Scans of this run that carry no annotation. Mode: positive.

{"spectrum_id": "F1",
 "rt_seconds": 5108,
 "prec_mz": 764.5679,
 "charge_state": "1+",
 "peak_list": [[184.039,18],[185.033,11],[329.388,7],[378.272,14],[387.359,14],[404.336,11],[409.403,8],[493.412,12],[521.541,31],[575.702,11],[579.636,23],[584.608,9],[623.584,100],[704.570,10],[705.469,12],[721.603,15],[729.565,6],[746.660,23]]}

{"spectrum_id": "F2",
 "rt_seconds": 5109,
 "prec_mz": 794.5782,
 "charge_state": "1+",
 "peak_list": [[184.037,67],[437.246,12],[457.218,23],[459.318,25],[465.209,7],[495.311,28],[509.751,8],[521.572,26],[523.592,79],[535.553,14],[537.523,9],[549.611,27],[551.556,19],[577.463,12],[653.555,100],[735.700,59],[736.614,12],[776.472,8]]}

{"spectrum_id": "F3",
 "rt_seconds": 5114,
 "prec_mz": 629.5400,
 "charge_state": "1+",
 "peak_list": [[145.084,2],[159.080,2],[163.202,2],[189.100,2],[201.147,2],[203.101,2],[215.238,2],[267.229,6],[271.202,9],[289.327,6],[327.368,3],[341.292,100],[342.304,43],[343.303,20],[345.246,22],[346.279,4],[555.628,4],[611.744,4]]}

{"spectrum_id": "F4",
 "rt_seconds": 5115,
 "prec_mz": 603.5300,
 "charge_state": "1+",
 "peak_list": [[135.166,6],[151.171,7],[163.091,10],[175.127,8],[247.237,13],[263.158,13],[265.292,100],[267.278,10],[269.209,7],[319.231,16],[321.329,23],[339.405,8],[341.250,40],[529.621,25],[530.536,5],[547.526,6],[585.352,8],[595.555,6]]}

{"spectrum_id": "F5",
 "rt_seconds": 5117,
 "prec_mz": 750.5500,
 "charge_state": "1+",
 "peak_list": [[266.327,3],[359.381,5],[361.298,13],[363.389,3],[364.341,100],[365.186,6],[366.371,3],[387.264,45],[390.327,75],[392.414,19],[478.503,4],[479.539,4],[590.720,3],[609.643,10],[626.634,9],[707.687,12],[732.580,24],[733.528,7]]}

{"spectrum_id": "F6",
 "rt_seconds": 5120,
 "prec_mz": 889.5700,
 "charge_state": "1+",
 "peak_list": [[283.048,62],[487.286,19],[505.238,30],[524.520,13],[589.618,16],[603.745,18],[605.574,13],[606.703,21],[607.688,17],[629.591,79],[730.553,11],[758.619,100],[759.435,10],[802.790,13],[804.766,12],[855.186,16],[871.665,27],[872.866,30]]}

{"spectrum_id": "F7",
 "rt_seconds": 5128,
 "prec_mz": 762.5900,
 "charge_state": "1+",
 "peak_list": [[184.015,100],[185.077,33],[186.065,10],[378.297,5],[385.184,3],[478.543,2],[498.420,2],[577.583,31],[621.637,4],[663.491,2],[674.194,2],[679.481,2],[707.599,2],[716.610,2],[719.555,6],[720.271,2],[744.598,4],[745.793,2]]}

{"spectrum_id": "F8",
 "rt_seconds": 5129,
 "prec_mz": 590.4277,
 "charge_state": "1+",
 "peak_list": [[141.930,4],[237.269,4],[265.330,6],[315.254,4],[328.289,8],[434.343,7],[437.422,3],[455.200,3],[456.500,3],[476.323,3],[503.351,5],[530.152,6],[531.027,4],[546.533,3],[572.578,25],[573.505,100],[574.332,6],[582.490,8]]}

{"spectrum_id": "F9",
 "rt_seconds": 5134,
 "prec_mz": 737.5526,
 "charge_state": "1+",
 "peak_list": [[184.173,11],[221.252,9],[263.319,100],[275.265,7],[357.335,9],[475.418,16],[505.292,11],[520.351,8],[529.165,13],[537.527,7],[591.691,7],[597.604,7],[601.577,14],[608.605,10],[663.594,27],[679.509,8],[719.893,21],[725.884,15]]}

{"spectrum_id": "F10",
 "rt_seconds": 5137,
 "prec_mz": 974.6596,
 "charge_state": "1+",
 "peak_list": [[311.225,29],[438.466,26],[468.353,20],[589.785,24],[627.680,100],[629.630,23],[632.685,35],[633.634,26],[653.771,27],[655.634,76],[703.787,18],[838.929,30],[843.645,56],[844.642,23],[889.592,26],[957.108,29],[957.779,46],[966.192,24]]}

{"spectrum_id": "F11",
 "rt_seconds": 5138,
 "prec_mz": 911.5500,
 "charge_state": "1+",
 "peak_list": [[265.025,1],[282.980,31],[284.083,1],[285.047,1],[287.016,2],[509.251,1],[626.246,1],[627.568,6],[628.672,2],[629.571,13],[649.638,8],[650.615,9],[651.563,100],[652.301,2],[653.684,2],[669.587,4]]}

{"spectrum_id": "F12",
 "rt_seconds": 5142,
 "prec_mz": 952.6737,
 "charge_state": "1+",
 "peak_list": [[385.336,11],[605.570,21],[607.737,18],[619.617,33],[633.548,12],[653.535,61],[689.509,18],[692.737,23],[693.708,10],[781.822,12],[816.682,18],[817.913,19],[847.793,19],[867.641,53],[870.633,28],[893.543,12],[934.147,13],[935.823,100]]}

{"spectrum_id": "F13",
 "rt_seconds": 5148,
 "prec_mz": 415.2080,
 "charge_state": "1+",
 "peak_list": [[97.073,1],[109.079,2],[117.107,2],[119.044,100],[127.062,10],[133.114,5],[151.128,1],[247.148,6],[251.113,3],[259.270,2],[277.099,6],[279.147,6],[295.078,32],[296.000,1],[303.143,1],[397.301,4],[398.199,1],[406.809,2]]}

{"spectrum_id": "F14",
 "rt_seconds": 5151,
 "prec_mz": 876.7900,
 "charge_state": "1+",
 "peak_list": [[549.639,2],[551.633,1],[575.553,5],[577.654,100],[578.421,1],[579.605,5],[602.619,2],[603.589,47],[605.634,8],[606.557,1],[631.855,1],[745.793,1],[859.917,14]]}

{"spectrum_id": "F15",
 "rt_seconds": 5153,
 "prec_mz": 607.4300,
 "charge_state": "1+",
 "peak_list": [[247.230,3],[248.289,4],[250.277,3],[265.299,22],[266.230,20],[267.260,19],[268.214,6],[269.270,2],[321.334,5],[322.336,3],[495.348,11],[529.653,2],[532.838,4],[551.328,100],[552.168,3],[589.385,7],[598.419,7],[599.148,6]]}

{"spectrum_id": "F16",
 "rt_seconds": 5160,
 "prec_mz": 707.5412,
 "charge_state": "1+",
 "peak_list": [[184.010,100],[185.038,21],[205.113,6],[333.393,6],[437.425,8],[523.741,6],[561.858,9],[564.275,6],[580.533,9],[583.766,6],[592.508,26],[595.484,7],[648.192,10],[651.766,8],[668.833,7],[673.095,6],[690.013,10],[690.617,8]]}

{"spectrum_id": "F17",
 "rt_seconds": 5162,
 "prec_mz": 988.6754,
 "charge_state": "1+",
 "peak_list": [[577.556,32],[605.735,17],[628.610,35],[629.702,14],[649.541,15],[658.080,13],[687.821,52],[689.718,100],[715.828,25],[728.904,12],[818.567,22],[852.493,12],[903.549,27],[915.737,15],[970.864,24],[971.510,15],[972.186,22],[973.043,14]]}

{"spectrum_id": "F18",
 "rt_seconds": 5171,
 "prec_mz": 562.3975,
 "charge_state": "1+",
 "peak_list": [[202.173,25],[255.226,20],[279.204,15],[280.965,14],[291.224,33],[308.373,19],[419.297,14],[427.186,25],[428.449,24],[450.514,46],[475.472,23],[488.235,21],[502.343,19],[527.336,20],[543.641,21],[544.648,55],[545.348,100],[554.528,37]]}

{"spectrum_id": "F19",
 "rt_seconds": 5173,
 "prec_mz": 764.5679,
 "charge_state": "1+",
 "peak_list": [[184.030,18],[187.236,5],[208.229,5],[387.385,5],[404.375,6],[480.262,5],[493.546,14],[507.596,6],[567.267,4],[605.648,5],[623.558,100],[627.973,4],[628.975,7],[705.644,4],[709.580,5],[736.517,8],[746.575,25],[747.605,12]]}

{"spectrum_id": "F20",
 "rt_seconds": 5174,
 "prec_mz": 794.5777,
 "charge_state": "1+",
 "peak_list": [[184.062,76],[198.953,11],[437.255,7],[457.360,12],[459.310,8],[464.502,6],[495.432,30],[509.512,11],[521.509,39],[523.465,72],[535.581,11],[537.496,7],[549.581,43],[551.674,10],[577.559,8],[653.622,100],[735.616,51],[777.765,25]]}

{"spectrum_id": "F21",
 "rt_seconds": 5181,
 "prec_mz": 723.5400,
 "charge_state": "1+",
 "peak_list": [[170.102,4],[249.178,7],[270.329,5],[364.411,10],[365.342,8],[441.397,7],[502.462,6],[577.533,6],[597.317,7],[599.613,100],[625.493,15],[636.599,6],[664.363,25],[681.508,10],[688.784,6],[705.526,12],[706.633,30],[714.689,5]]}

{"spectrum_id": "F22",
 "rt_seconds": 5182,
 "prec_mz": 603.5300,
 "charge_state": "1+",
 "peak_list": [[149.092,3],[177.177,3],[247.277,5],[249.289,4],[263.318,5],[265.205,44],[267.276,3],[317.165,4],[319.267,6],[321.259,17],[339.294,4],[341.332,21],[529.633,11],[585.422,4],[586.767,3],[587.504,3],[595.832,3],[603.535,100]]}

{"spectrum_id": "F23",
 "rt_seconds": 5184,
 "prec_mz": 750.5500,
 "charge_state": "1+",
 "peak_list": [[310.220,4],[359.296,6],[361.284,14],[363.331,4],[364.247,100],[365.273,17],[387.294,50],[390.339,75],[392.334,32],[493.449,6],[529.446,4],[535.677,3],[609.578,19],[626.663,4],[652.570,4],[707.672,6],[732.565,35],[733.735,4]]}

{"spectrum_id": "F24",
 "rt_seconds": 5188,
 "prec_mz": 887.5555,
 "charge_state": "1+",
 "peak_list": [[203.103,2],[236.058,2],[269.240,2],[283.004,99],[285.001,2],[343.312,3],[443.391,2],[583.390,4],[601.367,2],[603.446,7],[604.112,2],[605.679,55],[627.585,100],[628.516,3],[631.502,2],[645.700,7],[772.617,2],[869.593,2]]}

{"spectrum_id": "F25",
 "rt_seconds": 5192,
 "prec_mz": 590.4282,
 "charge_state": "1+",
 "peak_list": [[175.117,3],[249.129,3],[291.354,3],[292.316,2],[294.295,2],[299.301,3],[308.283,4],[341.085,2],[352.270,2],[442.766,1],[447.327,3],[530.374,10],[547.575,3],[548.390,2],[550.238,2],[573.382,100],[574.275,3],[584.089,4]]}

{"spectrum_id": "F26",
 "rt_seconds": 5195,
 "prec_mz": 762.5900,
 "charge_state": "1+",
 "peak_list": [[184.077,100],[185.023,44],[186.141,7],[352.420,3],[378.329,5],[431.120,3],[475.330,4],[481.327,3],[491.576,3],[497.476,5],[519.499,2],[559.449,3],[577.670,38],[621.482,10],[639.796,3],[719.665,7],[744.128,2],[744.918,8]]}

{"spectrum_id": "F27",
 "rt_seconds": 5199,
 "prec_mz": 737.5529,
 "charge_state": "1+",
 "peak_list": [[184.130,23],[263.323,100],[339.370,11],[378.400,16],[475.367,8],[480.925,7],[519.333,24],[547.429,10],[601.202,15],[607.554,12],[613.827,8],[639.523,12],[663.714,10],[706.436,8],[710.598,10],[719.697,24],[720.751,7],[729.078,9]]}

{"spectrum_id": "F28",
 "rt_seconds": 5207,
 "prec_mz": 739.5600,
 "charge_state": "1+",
 "peak_list": [[155.085,23],[159.153,20],[195.086,19],[211.065,34],[265.236,100],[285.308,29],[303.247,75],[321.397,67],[323.396,22],[401.296,42],[419.302,56],[457.435,54],[468.453,21],[475.365,93],[598.479,37],[603.655,94],[604.391,21],[722.981,18]]}

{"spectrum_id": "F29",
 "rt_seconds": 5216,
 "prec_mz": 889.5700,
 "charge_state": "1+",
 "peak_list": [[283.023,64],[283.997,16],[339.397,16],[505.244,43],[590.653,23],[603.753,11],[607.620,37],[627.585,16],[628.624,22],[629.553,100],[689.780,12],[758.701,49],[772.661,15],[802.684,13],[804.571,19],[870.987,10],[871.705,13],[872.912,10]]}

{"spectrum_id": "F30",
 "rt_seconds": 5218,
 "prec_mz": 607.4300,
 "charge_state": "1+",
 "peak_list": [[132.122,5],[135.167,3],[151.187,3],[247.280,4],[248.290,5],[249.306,3],[265.215,18],[266.224,24],[267.248,16],[268.265,8],[279.288,5],[495.368,7],[532.579,10],[551.350,100],[552.515,4],[589.626,5],[590.356,5],[598.739,7]]}

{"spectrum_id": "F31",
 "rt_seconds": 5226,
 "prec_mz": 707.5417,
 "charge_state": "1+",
 "peak_list": [[184.042,100],[185.067,13],[186.003,4],[337.275,3],[373.263,3],[391.691,3],[455.280,3],[559.528,4],[560.387,3],[581.516,5],[583.494,5],[592.515,10],[607.781,2],[609.773,3],[651.406,4],[689.719,9],[690.606,7],[695.569,8]]}

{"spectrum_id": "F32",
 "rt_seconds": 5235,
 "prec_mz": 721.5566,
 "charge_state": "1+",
 "peak_list": [[184.099,33],[185.082,5],[465.332,6],[468.083,4],[469.222,15],[551.533,6],[591.353,4],[592.338,6],[595.405,100],[596.440,10],[597.682,24],[604.977,3],[606.474,48],[616.525,3],[623.539,6],[661.572,8],[703.734,26],[704.575,27]]}

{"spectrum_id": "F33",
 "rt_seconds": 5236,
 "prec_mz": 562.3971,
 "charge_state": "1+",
 "peak_list": [[132.986,7],[168.090,18],[175.151,9],[205.190,10],[212.209,7],[247.203,11],[255.261,11],[280.298,11],[382.413,9],[427.341,13],[475.255,13],[521.004,8],[527.773,18],[544.559,100],[545.560,42],[547.258,9],[553.487,6],[554.339,23]]}

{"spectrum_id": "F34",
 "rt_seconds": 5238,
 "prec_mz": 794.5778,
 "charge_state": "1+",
 "peak_list": [[184.051,54],[457.227,10],[459.339,11],[495.458,16],[509.652,17],[521.440,15],[523.570,71],[535.427,10],[537.563,23],[549.599,41],[551.536,14],[577.448,7],[613.544,10],[653.680,100],[735.562,55],[736.521,9],[776.765,21],[777.621,12]]}

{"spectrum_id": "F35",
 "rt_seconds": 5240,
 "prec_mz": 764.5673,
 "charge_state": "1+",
 "peak_list": [[184.058,54],[378.354,12],[415.257,14],[493.459,46],[507.402,14],[521.541,34],[578.638,22],[600.336,11],[623.621,100],[647.073,19],[663.553,11],[666.509,12],[693.077,11],[705.901,13],[729.715,20],[736.689,13],[746.766,25],[747.720,22]]}

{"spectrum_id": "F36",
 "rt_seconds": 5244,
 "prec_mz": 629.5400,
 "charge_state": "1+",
 "peak_list": [[163.119,6],[187.190,2],[189.150,3],[205.206,3],[267.135,6],[270.269,2],[271.229,10],[273.337,2],[289.244,9],[341.288,100],[342.302,39],[343.286,21],[345.260,28],[346.322,4],[555.633,3],[573.660,2],[611.428,3],[612.590,2]]}

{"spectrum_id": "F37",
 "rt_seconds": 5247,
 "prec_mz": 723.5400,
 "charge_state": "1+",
 "peak_list": [[249.275,12],[360.337,7],[362.285,7],[365.420,9],[427.863,6],[481.472,8],[500.417,6],[577.730,10],[596.524,10],[597.476,14],[599.621,100],[607.509,7],[608.565,10],[625.740,10],[664.525,20],[697.227,7],[705.667,22],[706.593,24]]}

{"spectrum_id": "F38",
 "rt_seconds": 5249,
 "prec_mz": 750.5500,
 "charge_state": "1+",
 "peak_list": [[184.147,11],[359.350,9],[361.332,7],[364.266,100],[365.342,4],[366.293,4],[387.353,43],[390.289,61],[392.359,25],[507.506,4],[609.581,14],[621.523,3],[663.309,5],[696.529,4],[707.562,5],[714.339,3],[732.631,38],[741.573,4]]}

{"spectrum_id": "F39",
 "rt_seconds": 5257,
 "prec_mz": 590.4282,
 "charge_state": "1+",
 "peak_list": [[246.211,3],[265.211,5],[291.211,8],[308.320,6],[319.298,4],[320.921,4],[335.368,4],[458.346,3],[475.499,4],[476.228,3],[529.922,6],[530.599,13],[543.480,3],[560.495,4],[562.627,3],[572.628,8],[573.503,100],[582.305,8]]}

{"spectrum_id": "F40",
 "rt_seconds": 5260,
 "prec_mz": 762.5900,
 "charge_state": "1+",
 "peak_list": [[184.049,100],[185.078,32],[186.174,7],[378.246,3],[385.386,2],[480.430,2],[489.494,2],[505.284,2],[524.714,2],[563.403,2],[577.555,53],[621.559,4],[661.618,3],[662.376,3],[719.613,4],[720.502,3],[744.791,6],[745.657,6]]}

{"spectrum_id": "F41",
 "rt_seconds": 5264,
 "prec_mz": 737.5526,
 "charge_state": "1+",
 "peak_list": [[184.154,7],[185.097,14],[263.229,100],[291.284,11],[319.252,7],[457.286,6],[583.549,9],[597.618,9],[601.565,10],[610.332,6],[613.652,25],[638.710,8],[648.702,7],[654.907,9],[663.683,29],[692.499,9],[710.205,6],[720.652,23]]}

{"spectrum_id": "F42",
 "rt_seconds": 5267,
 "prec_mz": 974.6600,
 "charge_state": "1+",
 "peak_list": [[281.042,7],[563.648,13],[627.707,66],[629.597,9],[646.449,10],[649.687,10],[655.678,100],[708.710,9],[735.588,11],[810.555,7],[838.880,11],[843.548,26],[914.304,15],[916.131,24],[916.901,29],[939.667,7],[956.904,23],[957.917,44]]}

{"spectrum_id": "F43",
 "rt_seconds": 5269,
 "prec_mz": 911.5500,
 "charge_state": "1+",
 "peak_list": [[282.947,29],[284.098,2],[284.949,1],[287.216,2],[627.594,2],[628.634,2],[629.657,16],[649.576,7],[650.654,8],[651.561,100],[669.758,5],[826.533,2],[851.794,1]]}

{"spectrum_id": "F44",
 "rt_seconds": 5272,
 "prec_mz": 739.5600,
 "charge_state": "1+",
 "peak_list": [[154.993,25],[205.235,20],[211.066,27],[213.032,16],[265.306,73],[266.130,16],[303.245,51],[378.363,27],[401.350,42],[419.318,41],[420.324,18],[475.318,24],[529.563,21],[599.562,27],[603.574,100],[681.669,16],[696.534,32],[721.543,29]]}

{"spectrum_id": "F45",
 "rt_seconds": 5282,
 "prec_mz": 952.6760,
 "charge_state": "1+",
 "peak_list": [[313.958,25],[341.318,13],[460.260,15],[577.618,16],[605.692,48],[615.659,13],[625.664,14],[651.729,55],[673.719,24],[692.551,44],[696.708,18],[821.663,59],[835.282,12],[867.594,100],[882.694,15],[896.950,17],[934.230,13],[935.729,91]]}

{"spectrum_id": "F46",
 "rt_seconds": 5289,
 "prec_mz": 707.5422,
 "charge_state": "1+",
 "peak_list": [[167.019,4],[184.004,100],[185.080,12],[321.924,4],[440.097,3],[456.213,5],[491.287,3],[525.499,6],[534.480,5],[536.445,3],[561.617,4],[581.422,6],[583.650,4],[592.440,16],[606.376,5],[607.368,3],[647.578,4],[690.961,6]]}

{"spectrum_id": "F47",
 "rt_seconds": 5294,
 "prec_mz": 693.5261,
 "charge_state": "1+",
 "peak_list": [[184.026,55],[233.116,28],[292.114,30],[368.247,38],[371.356,28],[385.956,77],[443.856,31],[445.178,43],[474.002,55],[480.510,56],[505.159,32],[602.591,34],[609.091,41],[648.498,30],[652.600,54],[675.415,100],[676.775,33],[685.083,58]]}

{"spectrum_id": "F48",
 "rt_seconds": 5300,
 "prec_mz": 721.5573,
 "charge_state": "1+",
 "peak_list": [[183.991,69],[184.992,11],[283.153,6],[469.171,11],[515.527,6],[580.591,7],[581.455,4],[595.512,100],[596.367,30],[597.605,8],[598.652,4],[606.487,95],[620.529,6],[661.528,43],[674.678,6],[678.550,4],[688.988,12],[704.671,71]]}

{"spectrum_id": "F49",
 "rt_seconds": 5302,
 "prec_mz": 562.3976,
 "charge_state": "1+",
 "peak_list": [[150.185,29],[178.104,11],[245.172,12],[262.280,28],[280.168,9],[298.342,15],[308.385,14],[339.357,31],[360.184,11],[363.424,40],[392.247,32],[416.398,8],[492.265,13],[502.741,16],[503.396,32],[527.583,26],[544.577,100],[545.530,69]]}

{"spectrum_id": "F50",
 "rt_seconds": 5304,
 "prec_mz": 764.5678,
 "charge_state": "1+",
 "peak_list": [[184.070,25],[186.044,13],[346.421,15],[378.330,31],[387.316,13],[398.393,11],[467.440,23],[493.586,26],[507.428,17],[579.609,33],[605.655,12],[623.616,100],[628.581,14],[663.605,19],[705.597,49],[711.619,25],[729.846,11],[746.718,19]]}

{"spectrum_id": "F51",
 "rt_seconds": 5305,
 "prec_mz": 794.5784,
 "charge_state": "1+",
 "peak_list": [[184.115,77],[437.379,9],[438.207,8],[457.265,14],[459.314,9],[495.560,28],[521.495,43],[523.440,88],[535.564,25],[549.552,37],[551.626,13],[563.775,8],[577.609,12],[653.600,100],[735.502,64],[736.428,8],[776.820,12],[777.589,21]]}

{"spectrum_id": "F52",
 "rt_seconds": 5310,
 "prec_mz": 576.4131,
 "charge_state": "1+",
 "peak_list": [[238.264,15],[243.201,12],[265.255,17],[293.332,22],[295.072,15],[306.189,16],[313.323,31],[320.312,24],[321.204,21],[322.362,12],[471.377,17],[475.474,41],[502.538,42],[516.367,36],[530.760,12],[535.127,22],[558.321,25],[559.452,100]]}

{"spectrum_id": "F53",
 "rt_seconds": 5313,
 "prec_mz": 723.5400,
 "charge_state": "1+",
 "peak_list": [[145.018,4],[249.263,10],[359.126,4],[360.283,7],[364.292,14],[365.231,9],[444.380,5],[577.602,6],[597.257,9],[599.506,100],[607.497,4],[625.573,8],[663.647,3],[664.571,12],[681.571,4],[682.532,7],[705.559,5],[706.456,15]]}

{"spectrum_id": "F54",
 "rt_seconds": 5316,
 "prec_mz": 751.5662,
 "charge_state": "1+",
 "peak_list": [[270.221,13],[277.289,11],[362.365,19],[364.353,81],[365.329,100],[387.350,15],[388.418,37],[390.360,57],[391.315,87],[392.278,21],[393.299,11],[507.703,13],[610.698,12],[627.575,19],[693.559,12],[708.587,17],[733.611,81],[734.459,18]]}

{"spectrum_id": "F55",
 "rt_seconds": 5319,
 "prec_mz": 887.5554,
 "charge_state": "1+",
 "peak_list": [[265.018,2],[282.978,73],[283.812,3],[285.023,2],[341.330,1],[343.268,2],[443.227,2],[603.266,3],[605.567,31],[606.312,4],[621.538,1],[623.317,1],[627.552,100],[628.282,3],[645.602,6],[780.920,2],[802.735,2],[869.758,2]]}

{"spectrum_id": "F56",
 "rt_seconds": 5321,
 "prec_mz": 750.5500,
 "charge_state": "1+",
 "peak_list": [[183.914,8],[184.957,5],[359.385,13],[361.288,19],[361.954,7],[364.324,100],[366.299,6],[387.355,50],[390.232,80],[391.225,7],[392.332,29],[609.562,16],[626.681,19],[663.589,7],[707.647,20],[714.617,5],[732.683,50],[742.040,5]]}

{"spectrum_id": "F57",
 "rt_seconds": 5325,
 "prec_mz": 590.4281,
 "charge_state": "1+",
 "peak_list": [[227.284,2],[246.300,2],[256.052,3],[263.249,2],[265.194,3],[266.327,2],[278.285,3],[283.344,5],[292.094,2],[309.136,2],[453.331,2],[508.338,3],[532.438,5],[568.547,2],[572.518,22],[573.394,100],[574.008,6],[581.746,9]]}

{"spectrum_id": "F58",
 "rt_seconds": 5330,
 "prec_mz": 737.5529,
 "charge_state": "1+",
 "peak_list": [[184.045,14],[185.055,12],[263.302,100],[303.738,13],[321.245,6],[343.257,7],[399.195,6],[474.353,8],[475.317,8],[519.410,11],[591.680,22],[600.559,6],[613.644,35],[625.652,6],[663.528,65],[719.961,10],[720.823,8],[722.050,6]]}

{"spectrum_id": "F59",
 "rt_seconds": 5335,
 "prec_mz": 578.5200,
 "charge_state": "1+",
 "peak_list": [[135.005,17],[139.123,13],[239.258,36],[240.284,63],[248.255,38],[266.285,100],[298.339,12],[321.328,26],[322.308,34],[381.220,11],[396.407,12],[504.482,20],[521.690,16],[522.557,13],[560.524,31],[561.376,73],[562.374,13],[569.940,13]]}

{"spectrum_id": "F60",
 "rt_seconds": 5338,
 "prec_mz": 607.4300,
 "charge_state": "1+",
 "peak_list": [[137.154,2],[167.049,2],[247.289,5],[248.275,2],[249.298,4],[265.275,12],[266.213,12],[267.325,13],[268.246,5],[321.286,3],[322.291,4],[342.339,2],[495.285,13],[532.667,5],[533.567,3],[551.398,100],[589.579,2],[598.869,4]]}

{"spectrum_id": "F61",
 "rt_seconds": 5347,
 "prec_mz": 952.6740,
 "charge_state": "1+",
 "peak_list": [[273.176,11],[298.252,12],[551.451,10],[605.614,55],[606.599,11],[607.684,19],[633.917,11],[651.540,45],[652.675,12],[653.705,40],[692.608,10],[714.633,11],[820.877,32],[821.698,18],[867.553,100],[887.856,17],[892.637,15],[935.727,55]]}

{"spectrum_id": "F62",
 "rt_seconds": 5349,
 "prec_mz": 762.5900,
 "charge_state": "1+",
 "peak_list": [[184.046,100],[185.058,30],[186.045,11],[311.233,2],[378.374,13],[491.385,3],[498.344,3],[505.450,2],[506.447,3],[563.590,2],[577.598,33],[621.736,2],[626.471,2],[702.681,2],[716.725,2],[719.611,7],[744.731,5],[745.644,6]]}

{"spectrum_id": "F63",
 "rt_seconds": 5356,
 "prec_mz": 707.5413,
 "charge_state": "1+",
 "peak_list": [[184.092,100],[185.058,21],[186.021,5],[366.107,5],[437.264,3],[464.363,4],[465.076,6],[561.484,6],[576.608,5],[583.563,8],[587.736,7],[592.769,14],[595.329,4],[606.590,9],[653.722,5],[689.541,6],[690.295,8],[707.543,39]]}

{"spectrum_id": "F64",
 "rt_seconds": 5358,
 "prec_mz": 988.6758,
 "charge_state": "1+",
 "peak_list": [[587.668,19],[603.751,12],[627.776,21],[629.841,37],[675.217,11],[687.750,17],[689.739,100],[715.676,29],[746.458,10],[754.263,10],[843.675,17],[852.722,11],[898.748,10],[903.598,72],[930.528,10],[942.654,10],[970.904,55],[971.963,39]]}

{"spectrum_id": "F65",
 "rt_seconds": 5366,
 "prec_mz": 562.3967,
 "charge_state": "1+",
 "peak_list": [[203.090,11],[236.233,30],[250.826,12],[263.259,36],[307.087,35],[312.281,17],[318.341,20],[328.248,14],[364.203,22],[407.200,24],[426.172,36],[430.745,28],[502.394,29],[531.585,43],[535.122,16],[541.059,43],[544.649,100],[559.127,15]]}

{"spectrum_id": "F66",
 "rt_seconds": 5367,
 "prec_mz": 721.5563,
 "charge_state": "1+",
 "peak_list": [[184.099,51],[185.098,9],[326.275,5],[469.189,5],[539.511,3],[564.327,4],[576.527,7],[595.364,100],[596.336,5],[597.594,14],[605.324,4],[606.483,59],[616.276,9],[620.263,3],[661.523,20],[703.105,10],[703.727,5],[704.546,30]]}

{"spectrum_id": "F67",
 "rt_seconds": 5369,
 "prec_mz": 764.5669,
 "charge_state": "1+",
 "peak_list": [[184.154,27],[323.330,13],[337.399,18],[378.418,29],[396.419,17],[435.495,9],[499.359,8],[519.616,11],[521.561,40],[535.667,14],[623.551,100],[641.785,13],[663.457,9],[664.426,10],[705.523,38],[746.859,34],[747.589,51],[764.565,76]]}

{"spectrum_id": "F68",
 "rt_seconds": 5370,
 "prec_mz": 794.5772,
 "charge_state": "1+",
 "peak_list": [[184.093,67],[198.947,8],[457.251,16],[459.307,10],[495.483,10],[509.516,14],[521.564,40],[523.567,100],[535.585,17],[537.619,17],[549.532,31],[551.647,25],[563.648,6],[652.829,7],[653.662,89],[735.599,37],[776.609,16],[777.571,19]]}

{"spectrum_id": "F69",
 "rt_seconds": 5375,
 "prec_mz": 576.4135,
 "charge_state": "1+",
 "peak_list": [[135.146,25],[195.163,22],[237.289,23],[238.296,20],[264.278,20],[265.313,30],[313.807,21],[321.379,20],[394.446,19],[406.408,20],[440.157,21],[452.510,19],[475.253,25],[502.694,25],[533.233,20],[545.672,23],[558.416,100],[559.290,33]]}

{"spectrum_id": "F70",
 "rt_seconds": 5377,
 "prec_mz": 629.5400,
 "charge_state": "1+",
 "peak_list": [[163.212,4],[173.156,3],[201.228,3],[203.191,3],[243.199,3],[261.271,3],[267.290,4],[270.213,4],[271.226,14],[289.355,5],[305.273,3],[327.311,3],[341.298,100],[342.277,46],[343.304,27],[345.271,30],[555.610,7],[611.640,4]]}

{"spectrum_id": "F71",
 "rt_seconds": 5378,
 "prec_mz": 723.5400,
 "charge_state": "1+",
 "peak_list": [[249.264,5],[327.858,5],[360.181,6],[364.296,8],[365.328,8],[597.517,8],[599.618,100],[600.536,5],[622.607,6],[625.714,11],[636.391,8],[660.415,5],[663.564,8],[664.563,29],[680.490,8],[688.707,6],[705.686,7],[706.628,7]]}

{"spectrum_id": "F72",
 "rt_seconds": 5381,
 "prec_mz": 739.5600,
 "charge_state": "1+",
 "peak_list": [[210.993,14],[247.273,20],[257.171,11],[265.274,70],[285.180,12],[303.252,22],[378.428,9],[379.295,9],[401.357,18],[419.286,23],[457.356,25],[475.362,29],[519.334,12],[598.637,17],[603.623,100],[604.515,14],[680.575,12],[721.808,12]]}

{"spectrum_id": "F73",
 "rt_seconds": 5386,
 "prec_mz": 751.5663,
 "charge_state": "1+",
 "peak_list": [[277.322,33],[309.306,17],[360.349,27],[364.291,88],[365.311,100],[387.390,18],[388.439,33],[390.284,56],[391.344,65],[480.472,35],[610.434,17],[627.634,37],[650.767,16],[653.736,38],[707.537,35],[708.372,16],[733.596,65],[734.456,13]]}

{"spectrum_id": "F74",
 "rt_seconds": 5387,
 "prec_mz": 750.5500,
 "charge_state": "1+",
 "peak_list": [[225.015,4],[359.193,10],[361.230,28],[364.277,100],[387.341,72],[390.350,45],[392.300,28],[438.327,4],[603.717,4],[609.754,9],[626.072,7],[626.691,11],[689.303,8],[691.674,7],[692.486,6],[707.760,6],[732.715,50],[744.014,6]]}

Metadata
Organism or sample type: Homo sapiens
Acquired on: LTQ Orbitrap Velos
Preparation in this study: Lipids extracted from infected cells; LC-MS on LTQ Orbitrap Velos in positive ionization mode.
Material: cells
Treatment: icSARS-CoV infection
Method: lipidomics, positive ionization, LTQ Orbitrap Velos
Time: 24 h post-infection
Strain: 2B4
Dose: MOI 5
Dataset: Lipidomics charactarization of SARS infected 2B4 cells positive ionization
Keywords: proteomics
MassIVE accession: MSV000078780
